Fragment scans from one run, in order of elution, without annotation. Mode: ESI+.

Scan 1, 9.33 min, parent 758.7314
100.113 <294>; 101.115 <39>; 184.074 <1000>; 337.243 <44>; 338.247 <49>; 371.050 <44>; 698.590 <144>

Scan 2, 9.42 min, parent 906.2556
184.073 <20>; 207.035 <10>; 221.088 <40>; 225.048 <6>; 266.998 <7>; 281.053 <35>; 295.100 <16>; 299.062 <6>; 341.018 <40>; 355.069 <136>; 359.026 <8>; 400.978 <6>; 415.045 <14>; 429.089 <176>; 489.051 <7>; 503.108 <11>; 577.111 <6>; 606.537 <6>; 651.118 <6>; 889.229 <25>; 903.328 <9>; 906.257 <1000>

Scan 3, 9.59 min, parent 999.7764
59.063 <33>; 195.036 <21>; 253.088 <37>; 429.369 <36>; 430.366 <39>; 430.389 <26>; 431.389 <24>; 445.368 <112>; 446.368 <178>; 447.372 <114>; 448.384 <16>; 486.412 <19>; 504.426 <47>; 805.648 <37>; 895.624 <25>; 914.637 <20>; 914.699 <17>; 917.715 <17>; 923.732 <40>; 941.727 <64>; 982.784 <15>; 999.781 <1000>

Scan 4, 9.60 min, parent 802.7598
184.073 <106>; 284.294 <25>; 503.413 <37>; 504.527 <26>; 505.431 <65>; 507.437 <28>; 517.424 <25>; 520.484 <21>; 520.508 <116>; 522.525 <279>; 538.521 <75>; 540.538 <77>; 546.525 <52>; 557.440 <27>; 559.464 <24>; 564.538 <22>; 573.505 <22>; 599.497 <22>; 601.518 <135>; 784.753 <189>; 785.667 <28>; 802.762 <1000>

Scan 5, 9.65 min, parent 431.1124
116.968 <137>; 195.036 <638>; 237.082 <1000>

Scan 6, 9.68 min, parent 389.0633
116.968 <260>; 134.979 <36>; 195.037 <1000>; 371.056 <166>; 389.068 <79>

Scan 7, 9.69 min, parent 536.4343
105.073 <52>; 119.080 <61>; 121.100 <84>; 143.087 <97>; 145.101 <43>; 156.092 <63>; 195.041 <127>; 195.120 <99>; 209.130 <59>; 211.148 <44>; 267.228 <50>; 281.053 <365>; 299.069 <53>; 346.275 <75>; 375.310 <78>; 441.131 <128>; 444.375 <264>; 467.364 <66>; 503.098 <91>; 519.118 <69>; 519.166 <69>; 536.438 <1000>

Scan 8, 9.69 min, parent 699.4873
120.964 <15>; 447.251 <9>; 579.531 <220>; 601.516 <258>; 664.624 <33>; 699.495 <1000>

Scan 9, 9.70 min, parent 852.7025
184.074 <43>; 195.036 <18>; 264.270 <37>; 507.434 <44>; 533.449 <69>; 557.440 <22>; 579.464 <23>; 581.457 <23>; 595.459 <27>; 597.489 <103>; 599.497 <23>; 601.511 <20>; 621.479 <28>; 793.631 <27>; 794.609 <24>; 801.627 <26>; 817.663 <35>; 817.694 <29>; 834.762 <98>; 835.661 <30>; 835.691 <52>; 852.698 <1000>

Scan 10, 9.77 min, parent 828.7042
264.265 <17>; 507.435 <27>; 509.454 <44>; 529.422 <19>; 530.530 <42>; 531.436 <25>; 533.451 <21>; 535.491 <27>; 555.431 <19>; 561.498 <19>; 569.455 <30>; 571.464 <28>; 573.490 <332>; 575.500 <27>; 597.482 <18>; 599.502 <39>; 601.516 <25>; 769.485 <20>; 810.766 <240>; 811.677 <73>; 821.674 <41>; 828.701 <1000>

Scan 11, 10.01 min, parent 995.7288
195.035 <234>; 311.237 <35>; 339.289 <41>; 647.502 <82>; 648.503 <113>; 649.517 <530>; 650.521 <1000>; 695.503 <50>; 696.507 <101>; 978.760 <194>

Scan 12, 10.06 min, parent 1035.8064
59.062 <38>; 195.037 <28>; 597.489 <8>; 849.707 <10>; 875.690 <11>; 876.717 <17>; 876.757 <8>; 877.721 <80>; 931.632 <10>; 931.675 <13>; 949.754 <9>; 950.727 <106>; 953.732 <17>; 955.679 <57>; 975.628 <9>; 975.680 <48>; 975.706 <36>; 976.692 <33>; 977.715 <12>; 991.675 <27>; 1018.867 <9>; 1035.812 <1000>

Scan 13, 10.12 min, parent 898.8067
261.221 <35>; 597.484 <117>; 598.491 <363>; 599.497 <641>; 600.506 <845>; 601.510 <1000>; 602.521 <430>; 603.524 <472>; 863.737 <102>; 881.749 <864>; 895.889 <36>

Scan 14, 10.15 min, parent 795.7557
495.441 <464>; 496.444 <805>; 521.455 <518>; 522.460 <1000>; 523.472 <188>; 524.474 <359>; 549.488 <330>; 550.491 <727>; 551.501 <40>; 552.504 <86>; 577.516 <278>; 578.521 <666>; 778.699 <37>

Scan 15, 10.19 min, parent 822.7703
521.457 <149>; 522.460 <465>; 523.465 <698>; 524.476 <744>; 525.478 <719>; 547.472 <243>; 548.476 <779>; 549.479 <1000>; 550.490 <283>; 551.494 <295>; 575.500 <177>; 576.506 <680>; 577.511 <887>; 578.525 <121>; 579.525 <159>; 604.540 <89>; 605.542 <151>; 805.720 <80>; 820.108 <33>

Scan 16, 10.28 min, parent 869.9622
95.087 <90>; 184.074 <94>; 252.270 <146>; 261.221 <223>; 493.403 <153>; 551.496 <162>; 572.469 <743>; 573.483 <275>; 575.507 <110>; 580.536 <222>; 595.515 <112>; 597.471 <56>; 599.502 <56>; 599.528 <113>; 604.531 <113>; 811.582 <491>; 811.615 <459>; 811.638 <131>; 852.693 <403>; 855.762 <1000>

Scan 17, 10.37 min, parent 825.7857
523.471 <175>; 524.474 <477>; 525.478 <813>; 526.479 <559>; 549.488 <169>; 550.489 <551>; 551.494 <1000>; 552.498 <863>; 553.509 <153>; 554.512 <133>; 577.518 <118>; 578.521 <270>; 579.524 <655>; 580.527 <610>; 808.733 <36>

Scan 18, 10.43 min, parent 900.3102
339.289 <30>; 577.516 <99>; 578.519 <199>; 579.525 <39>; 599.499 <37>; 600.504 <84>; 601.517 <1000>; 602.522 <43>; 603.531 <501>; 626.519 <65>; 882.762 <49>; 883.766 <126>

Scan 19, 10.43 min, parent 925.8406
203.179 <64>; 269.226 <61>; 287.236 <102>; 288.240 <52>; 313.255 <54>; 339.289 <101>; 577.518 <165>; 578.521 <269>; 601.517 <61>; 602.521 <103>; 603.534 <575>; 604.537 <1000>; 623.502 <61>; 624.505 <136>; 625.517 <313>; 626.521 <652>; 627.531 <85>; 628.536 <180>; 651.531 <136>; 652.536 <303>; 890.769 <54>; 908.776 <616>

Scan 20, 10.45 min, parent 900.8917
263.238 <65>; 265.253 <67>; 339.290 <79>; 575.503 <51>; 599.503 <63>; 601.516 <1000>; 603.126 <62>; 603.531 <730>; 627.533 <72>; 865.763 <72>; 883.772 <490>; 897.908 <56>

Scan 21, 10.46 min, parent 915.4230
59.063 <55>; 609.866 <114>; 610.872 <965>; 611.878 <1000>; 612.884 <679>; 613.890 <271>; 614.893 <39>

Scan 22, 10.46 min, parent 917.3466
610.896 <31>; 611.879 <203>; 612.883 <1000>; 613.890 <751>; 614.896 <121>; 914.386 <30>; 917.342 <819>

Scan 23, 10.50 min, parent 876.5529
263.237 <35>; 265.251 <31>; 575.503 <362>; 576.506 <925>; 577.511 <1000>; 578.521 <872>; 579.524 <760>; 601.518 <328>; 602.521 <966>; 603.525 <942>; 604.537 <98>; 605.540 <102>; 841.752 <43>; 859.765 <262>; 873.973 <43>

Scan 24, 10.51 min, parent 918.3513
611.896 <38>; 612.886 <265>; 613.890 <1000>; 614.898 <263>; 918.349 <788>

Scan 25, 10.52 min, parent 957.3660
59.063 <68>; 100.113 <19>; 923.307 <9>; 957.365 <1000>

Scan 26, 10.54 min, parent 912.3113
551.509 <7>; 589.509 <10>; 591.534 <53>; 606.847 <11>; 607.853 <191>; 608.859 <238>; 609.865 <207>; 610.869 <139>; 611.878 <96>; 612.884 <74>; 613.526 <10>; 613.889 <23>; 625.514 <20>; 627.525 <8>; 630.612 <8>; 894.854 <34>; 895.771 <14>; 905.758 <70>; 912.313 <1000>

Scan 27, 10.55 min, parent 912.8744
264.268 <121>; 269.227 <66>; 287.236 <91>; 551.501 <112>; 565.515 <71>; 589.519 <67>; 591.533 <1000>; 599.501 <69>; 608.858 <186>; 609.865 <197>; 610.872 <160>; 611.874 <112>; 613.515 <345>; 614.622 <125>; 615.531 <85>; 625.518 <267>; 627.531 <93>; 630.617 <105>; 632.633 <150>; 639.534 <88>; 894.860 <878>; 895.772 <346>

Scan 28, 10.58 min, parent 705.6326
59.063 <417>; 135.116 <26>; 149.134 <27>; 161.131 <35>; 184.068 <83>; 241.193 <35>; 243.211 <135>; 257.221 <18>; 259.242 <45>; 273.264 <28>; 287.274 <47>; 369.349 <484>; 705.631 <1000>

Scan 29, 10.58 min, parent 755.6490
59.063 <221>; 369.341 <134>; 696.564 <23>; 696.589 <69>; 738.616 <71>; 755.642 <1000>

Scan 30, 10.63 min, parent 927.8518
203.180 <82>; 269.226 <83>; 270.229 <38>; 287.237 <127>; 288.240 <67>; 339.289 <70>; 340.293 <39>; 341.305 <79>; 342.309 <44>; 578.521 <46>; 603.536 <49>; 604.534 <98>; 605.549 <596>; 606.553 <1000>; 625.517 <179>; 626.522 <371>; 627.534 <208>; 628.537 <432>; 654.548 <56>; 910.792 <381>; 924.837 <31>

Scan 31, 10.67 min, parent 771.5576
184.074 <24>; 343.194 <568>; 369.354 <205>; 403.217 <38>; 771.560 <1000>

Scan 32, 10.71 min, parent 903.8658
576.504 <37>; 578.522 <41>; 601.520 <251>; 602.523 <447>; 603.534 <709>; 604.536 <1000>; 605.551 <225>; 606.553 <405>; 629.549 <38>; 630.554 <84>; 886.794 <175>; 900.912 <34>

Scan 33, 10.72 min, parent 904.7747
601.517 <78>; 602.522 <258>; 603.531 <539>; 604.538 <914>; 605.542 <1000>; 606.554 <224>; 607.557 <255>; 630.553 <38>; 631.559 <62>; 887.797 <141>

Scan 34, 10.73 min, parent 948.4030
603.505 <15>; 603.532 <9>; 610.894 <21>; 611.882 <133>; 612.884 <147>; 613.895 <52>; 614.890 <9>; 642.930 <23>; 643.933 <264>; 644.940 <229>; 645.919 <8>; 645.949 <50>; 666.618 <14>; 948.399 <1000>

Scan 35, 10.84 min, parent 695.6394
369.350 <97>; 370.355 <260>; 371.357 <286>; 372.362 <136>; 580.536 <1000>; 695.639 <291>

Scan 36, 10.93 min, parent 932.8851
602.521 <56>; 603.533 <548>; 604.538 <202>; 605.543 <216>; 606.555 <39>; 607.556 <42>; 630.552 <95>; 631.562 <257>; 632.568 <368>; 633.579 <1000>; 634.586 <82>; 635.586 <153>; 659.591 <41>; 915.833 <93>

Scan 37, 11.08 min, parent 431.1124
116.969 <155>; 134.979 <36>; 195.036 <669>; 237.084 <1000>; 431.112 <85>

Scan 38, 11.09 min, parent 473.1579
116.969 <118>; 134.980 <31>; 195.036 <772>; 237.083 <1000>; 279.095 <106>; 473.159 <202>

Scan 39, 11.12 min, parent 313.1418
59.064 <45>; 91.055 <599>; 105.028 <67>; 121.028 <44>; 149.022 <1000>; 205.085 <262>; 222.121 <32>; 226.984 <33>

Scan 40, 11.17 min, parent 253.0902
59.063 <396>; 116.968 <653>; 134.978 <48>; 195.036 <1000>; 253.088 <121>

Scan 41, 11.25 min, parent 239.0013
59.051 <56>; 77.040 <37>; 80.950 <30>; 81.072 <28>; 88.937 <47>; 91.058 <25>; 100.974 <25>; 105.034 <276>; 114.950 <33>; 116.968 <409>; 117.971 <121>; 161.019 <26>; 163.077 <514>; 180.972 <47>; 180.983 <41>; 195.036 <95>; 196.041 <118>; 197.042 <410>; 197.187 <48>; 203.093 <41>; 221.123 <24>; 239.002 <1000>

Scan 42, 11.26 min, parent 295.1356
116.968 <489>; 134.979 <62>; 195.036 <920>; 237.083 <1000>; 295.136 <40>

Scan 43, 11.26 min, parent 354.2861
57.074 <24>; 59.052 <82>; 87.046 <27>; 103.076 <407>; 119.071 <62>; 148.882 <24>; 163.131 <39>; 165.125 <19>; 175.133 <241>; 186.996 <28>; 232.979 <23>; 233.987 <18>; 251.976 <24>; 268.997 <17>; 271.964 <33>; 273.258 <23>; 291.269 <26>; 294.017 <18>; 319.264 <26>; 337.233 <48>; 337.264 <24>; 354.286 <1000>

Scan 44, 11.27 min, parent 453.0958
217.017 <272>; 259.065 <1000>; 453.092 <340>

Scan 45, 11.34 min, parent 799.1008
217.017 <620>; 393.034 <30>; 411.046 <1000>; 587.061 <31>; 605.075 <285>; 799.101 <160>

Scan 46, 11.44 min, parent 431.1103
116.968 <142>; 134.978 <34>; 195.035 <640>; 237.083 <1000>; 431.110 <94>

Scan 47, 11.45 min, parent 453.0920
217.018 <313>; 259.064 <1000>; 453.092 <323>

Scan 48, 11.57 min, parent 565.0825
195.036 <219>; 310.995 <40>; 329.007 <116>; 371.053 <1000>; 565.082 <107>

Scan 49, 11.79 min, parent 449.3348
59.063 <986>; 195.035 <128>; 196.039 <41>; 197.039 <40>; 239.000 <93>; 255.088 <43>; 255.126 <41>; 255.207 <54>; 284.974 <32>; 318.990 <34>; 321.003 <65>; 360.978 <31>; 369.303 <39>; 373.058 <41>; 387.081 <34>; 388.917 <33>; 388.987 <48>; 390.071 <36>; 406.959 <33>; 449.341 <1000>

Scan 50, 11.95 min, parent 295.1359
116.968 <498>; 134.979 <60>; 195.036 <915>; 237.083 <1000>; 295.136 <40>

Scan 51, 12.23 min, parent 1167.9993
429.372 <1000>; 445.367 <324>; 503.421 <39>; 1167.998 <753>

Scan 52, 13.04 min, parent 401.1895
59.063 <138>; 105.029 <19>; 195.033 <18>; 207.095 <12>; 217.019 <50>; 239.001 <71>; 240.231 <66>; 259.065 <108>; 272.007 <14>; 280.935 <24>; 289.067 <81>; 296.956 <65>; 314.940 <14>; 340.957 <46>; 340.991 <22>; 341.062 <19>; 341.092 <70>; 343.087 <38>; 343.295 <29>; 365.320 <15>; 383.334 <63>; 401.194 <1000>

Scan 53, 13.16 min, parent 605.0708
217.017 <1000>; 411.046 <854>; 605.074 <114>

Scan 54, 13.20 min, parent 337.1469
59.062 <331>; 104.992 <39>; 116.966 <32>; 195.035 <71>; 201.046 <191>; 254.978 <82>; 276.954 <33>; 277.027 <42>; 279.093 <1000>; 337.146 <395>

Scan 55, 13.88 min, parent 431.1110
116.968 <154>; 195.036 <704>; 237.084 <1000>; 431.113 <82>

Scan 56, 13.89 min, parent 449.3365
59.063 <779>; 116.968 <28>; 195.035 <86>; 202.975 <23>; 238.998 <28>; 253.093 <28>; 254.095 <26>; 254.995 <26>; 255.094 <47>; 284.969 <28>; 344.946 <25>; 361.027 <47>; 366.981 <26>; 388.929 <24>; 388.991 <35>; 449.338 <1000>

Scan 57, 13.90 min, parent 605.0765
217.017 <1000>; 411.046 <848>; 605.075 <112>

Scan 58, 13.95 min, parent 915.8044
59.063 <60>; 195.035 <6>; 253.092 <8>; 647.487 <16>; 721.479 <139>; 830.546 <6>; 830.564 <9>; 833.582 <30>; 855.812 <9>; 915.808 <1000>

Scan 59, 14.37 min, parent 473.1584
116.968 <155>; 134.978 <33>; 195.036 <813>; 237.083 <1000>; 279.093 <121>; 412.963 <34>; 412.996 <39>; 413.264 <36>; 473.159 <210>

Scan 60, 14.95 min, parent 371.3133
59.063 <307>; 116.968 <480>; 129.055 <40>; 134.978 <47>; 184.857 <42>; 195.036 <1000>; 232.984 <45>; 268.263 <61>; 268.950 <103>; 293.005 <63>; 310.997 <148>; 329.005 <288>; 353.044 <65>

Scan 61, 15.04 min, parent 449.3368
59.063 <754>; 116.967 <24>; 195.037 <59>; 238.999 <29>; 255.090 <28>; 255.119 <28>; 318.986 <29>; 344.990 <23>; 364.894 <23>; 388.988 <27>; 389.199 <27>; 449.340 <1000>

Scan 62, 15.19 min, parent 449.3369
59.063 <892>; 195.037 <85>; 196.039 <28>; 197.039 <38>; 238.997 <33>; 254.094 <28>; 255.000 <34>; 255.086 <44>; 272.981 <42>; 285.069 <28>; 361.029 <57>; 363.972 <36>; 388.980 <53>; 389.020 <37>; 389.097 <28>; 391.066 <28>; 404.973 <33>; 449.338 <1000>

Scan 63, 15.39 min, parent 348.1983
104.992 <210>; 107.968 <89>; 113.060 <1000>; 116.968 <71>; 183.993 <134>; 195.036 <117>; 196.040 <106>; 202.001 <93>; 237.082 <62>; 238.083 <187>; 239.237 <113>; 244.050 <111>; 262.982 <980>; 263.021 <57>; 276.895 <215>; 287.981 <103>; 288.037 <82>; 294.905 <243>; 313.272 <448>; 331.175 <184>; 331.284 <276>; 348.203 <991>

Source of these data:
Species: Homo sapiens
Study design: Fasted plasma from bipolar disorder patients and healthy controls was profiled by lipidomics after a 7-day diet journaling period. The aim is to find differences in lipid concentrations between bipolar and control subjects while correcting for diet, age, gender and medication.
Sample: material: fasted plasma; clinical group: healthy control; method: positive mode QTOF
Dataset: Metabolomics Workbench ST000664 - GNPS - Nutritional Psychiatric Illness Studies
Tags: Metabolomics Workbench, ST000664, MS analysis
